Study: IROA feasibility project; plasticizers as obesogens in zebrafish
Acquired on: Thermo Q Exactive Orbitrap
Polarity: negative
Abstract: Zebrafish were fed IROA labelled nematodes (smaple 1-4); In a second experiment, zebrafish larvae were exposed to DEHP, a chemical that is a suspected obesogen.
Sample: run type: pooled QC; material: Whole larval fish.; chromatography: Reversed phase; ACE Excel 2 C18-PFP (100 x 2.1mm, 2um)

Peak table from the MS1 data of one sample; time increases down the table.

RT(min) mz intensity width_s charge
1.91 324.979 9.2e4 3 -
1.91 89.076 6.5e4 2 -
1.91 882.927 5.6e4 3 -
1.91 448.995 4.5e4 1 -
1.91 349.002 4.0e4 1 -
1.91 421.999 2.0e4 1 -
1.91 290.945 5.4e4 1 -
1.91 170.961 3.6e4 1 -
1.92 318.962 1.2e5 3 -
1.92 280.989 1.1e5 3 -
1.92 84.009 4.6e4 23 -
1.92 330.992 7.3e4 3 -
1.92 414.975 6.8e4 3 -
1.92 322.971 4.7e4 2 -
1.92 216.020 3.9e4 3 -
1.92 342.960 3.6e4 2 -
1.92 324.932 3.4e4 2 -
1.93 294.994 6.6e4 3 -
1.93 219.893 2.6e4 1 -
1.93 409.962 2.0e4 2 -
1.93 430.940 5.2e4 4 -
1.93 386.950 2.3e4 1 -
1.93 127.015 2.2e4 1 -
1.93 436.956 2.1e4 2 -
1.93 250.975 2.0e4 2 -
1.93 348.977 1.9e4 2 -
1.93 270.960 1.8e4 2 -
1.93 310.979 1.7e4 2 -
1.94 92.007 7.0e4 70 -
1.94 264.943 1.6e4 1 -
1.94 100.988 7.8e4 3 -
1.95 278.980 4.1e4 6 -
1.96 148.025 3.0e4 17 -
1.96 98.024 2.3e4 5 -
1.96 160.842 1.8e4 2 -
1.96 89.011 1.2e5 2 -
1.96 148.955 3.3e4 16 -
1.96 298.916 2.8e4 6 -
1.96 112.004 1.8e4 1 -
1.96 78.958 1.8e4 2 -
